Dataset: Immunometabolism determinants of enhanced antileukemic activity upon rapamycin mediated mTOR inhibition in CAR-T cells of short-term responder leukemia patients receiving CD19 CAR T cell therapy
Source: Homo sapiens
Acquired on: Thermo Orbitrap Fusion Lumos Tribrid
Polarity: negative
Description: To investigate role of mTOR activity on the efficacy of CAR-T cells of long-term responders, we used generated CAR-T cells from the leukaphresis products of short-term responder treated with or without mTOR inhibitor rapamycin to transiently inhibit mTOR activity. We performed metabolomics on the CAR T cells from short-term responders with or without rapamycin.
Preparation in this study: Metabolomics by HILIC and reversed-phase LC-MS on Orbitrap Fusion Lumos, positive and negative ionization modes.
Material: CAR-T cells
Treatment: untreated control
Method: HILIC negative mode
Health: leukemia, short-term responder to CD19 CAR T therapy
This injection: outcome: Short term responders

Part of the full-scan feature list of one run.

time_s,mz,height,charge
636,298.071,4.7e4,-
636,235.001,4.5e4,-
637,96.976,1.1e5,-
637,129.976,5.7e4,-
637,99.009,5.6e4,-
637,86.025,4.4e4,-
637,75.009,3.3e5,-
637,158.939,1.8e5,-
637,129.019,1.3e5,-
637,134.047,5.0e4,-
637,416.017,4.4e4,-
638,233.078,4.5e5,1
638,110.025,2.4e5,1
638,173.057,2.3e5,1
638,191.067,1.1e5,-
638,219.062,9.0e4,-
638,102.010,6.7e4,-
638,137.036,5.9e4,-
638,252.010,4.6e4,-
638,117.056,4.5e4,-
638,146.046,2.5e5,1
638,116.035,1.6e5,1
638,121.030,1.5e5,-
638,170.007,1.2e5,-
638,197.994,6.6e4,-
638,102.020,6.3e4,-
638,228.049,5.5e4,-
638,345.016,4.7e4,-
638,287.050,4.7e4,-
638,184.023,4.2e4,-
639,254.961,1.7e5,-
639,232.979,1.3e5,-
639,209.033,8.9e4,-
639,334.013,7.0e4,-
639,440.949,6.5e4,-
639,174.954,6.5e4,-
639,314.928,6.5e4,-
639,355.996,5.6e4,-
639,278.997,5.3e4,-
639,522.953,5.1e4,-
639,165.075,5.0e4,-
640,85.004,3.5e5,-
640,232.925,3.3e5,-
640,256.961,1.7e5,-
640,154.947,1.7e5,-
640,156.991,1.6e5,-
640,98.025,9.9e4,-
640,173.957,8.3e4,-
640,236.054,7.4e4,-
640,198.038,7.1e4,-
640,358.946,7.0e4,-
640,292.892,6.2e4,-
640,197.963,5.7e4,-
640,198.991,5.7e4,-
640,243.010,5.2e4,-
640,254.063,5.2e4,-
640,233.924,5.1e4,-
640,234.976,5.0e4,-
640,292.946,4.6e4,-
640,310.902,4.4e4,-
640,334.939,4.3e4,-
640,234.922,4.2e4,-
640,227.044,4.1e4,-
640,96.976,1.9e5,-
640,72.993,8.4e4,-
641,210.038,4.4e5,-
641,389.036,4.0e5,-
641,213.013,3.3e5,-
641,471.039,2.2e5,-
641,117.019,1.2e5,-
641,553.042,1.1e5,-
641,292.042,9.5e4,-
641,555.052,7.9e4,-
641,279.060,7.5e4,-
641,302.001,6.5e4,-
641,374.045,5.9e4,-
641,236.953,4.1e4,-
641,391.045,2.8e5,-
641,473.048,1.5e5,-
641,376.054,7.3e4,-
641,557.061,5.7e4,-
641,458.058,4.2e4,-
642,294.051,2.0e5,1
642,76.048,1.7e5,-
642,159.066,8.9e4,-
642,268.041,4.6e4,-
643,119.032,4.9e5,-
643,264.072,3.1e5,-
643,416.103,1.9e5,1
643,220.970,1.4e5,-
643,460.067,1.4e5,1
643,604.102,1.0e5,-
643,438.085,8.8e4,-
643,261.053,8.4e4,1
643,408.106,5.1e4,-
643,281.052,4.9e4,-
643,626.083,4.7e4,-
644,475.058,4.6e5,1
644,76.048,2.7e5,1
644,597.110,2.6e5,1
644,431.094,2.6e5,1
644,619.092,2.2e5,1
644,118.026,1.7e5,-
644,308.036,1.5e5,-
644,575.128,1.1e5,1
644,286.054,8.0e4,-
644,101.021,7.5e4,-
644,648.066,6.6e4,-
644,452.070,5.8e4,-
644,372.038,5.7e4,-
644,263.066,5.7e4,-
644,75.042,5.5e4,-
644,305.040,4.8e4,-
644,303.025,4.8e4,-
644,350.056,4.3e4,-
644,290.004,2.7e5,-
644,325.016,9.5e4,-
644,394.020,9.4e4,-
644,122.488,5.9e4,-
644,218.943,5.5e4,-
644,119.626,5.2e4,-
645,641.075,8.8e4,1
645,241.003,5.2e4,-
645,143.026,2.1e5,-
645,557.061,8.0e4,-
645,295.010,7.8e4,-
645,257.019,6.7e4,-
645,407.019,4.7e4,-
645,228.004,4.4e4,-
646,391.045,4.1e5,1
646,473.048,2.0e5,1
646,555.052,8.5e4,1
646,389.036,4.4e5,1
647,85.004,3.4e5,-
647,124.007,2.4e5,-
647,237.091,2.3e5,1
647,141.023,2.1e5,-
647,471.039,1.9e5,1
647,94.981,1.5e5,-
647,102.010,1.0e5,-
647,233.924,8.8e4,-
647,553.042,8.4e4,1
647,208.935,7.5e4,-
647,334.939,6.2e4,-
647,321.074,4.2e4,-
647,102.020,4.1e4,-
647,250.982,4.1e4,-
648,154.947,1.9e5,-
648,72.993,1.8e5,-
648,291.007,1.7e5,1
648,156.997,1.5e5,-
648,373.011,1.3e5,-
648,174.954,1.0e5,-
648,194.989,9.2e4,-
648,310.902,8.0e4,1
648,292.946,6.3e4,-
648,234.921,6.0e4,-
648,278.000,4.9e4,-
648,206.125,4.1e4,-
648,196.994,4.2e5,-
648,469.029,2.9e5,1
648,143.991,2.8e5,-
648,75.009,2.8e5,-
648,96.976,2.7e5,-
648,87.009,2.6e5,1
648,98.972,2.5e5,-
648,256.961,2.0e5,-
648,254.961,1.8e5,-
648,232.979,1.6e5,-
648,221.031,1.3e5,-
648,551.033,1.2e5,1
648,358.946,1.1e5,-
648,173.957,1.0e5,1
648,314.928,9.5e4,1
648,209.004,8.2e4,-
648,440.949,7.9e4,-
648,276.943,7.1e4,-
648,455.014,6.1e4,-
648,197.963,6.0e4,-
648,198.990,5.7e4,-
648,336.964,5.7e4,-
648,522.953,5.4e4,-
648,299.006,5.4e4,-
648,345.016,4.2e4,-
649,157.971,9.6e4,-
649,138.020,9.4e4,-
649,116.973,9.3e4,-
649,292.892,8.7e4,-
649,236.953,7.6e4,-
649,154.996,6.8e4,-
649,264.992,4.6e4,-
649,119.947,4.1e4,-
649,222.055,1.0e5,-
650,391.045,2.5e5,-
650,141.011,1.4e5,-
650,235.954,6.4e4,-
650,287.060,4.0e5,1
650,421.072,1.6e5,-
650,295.010,8.8e4,-
650,503.075,7.8e4,-
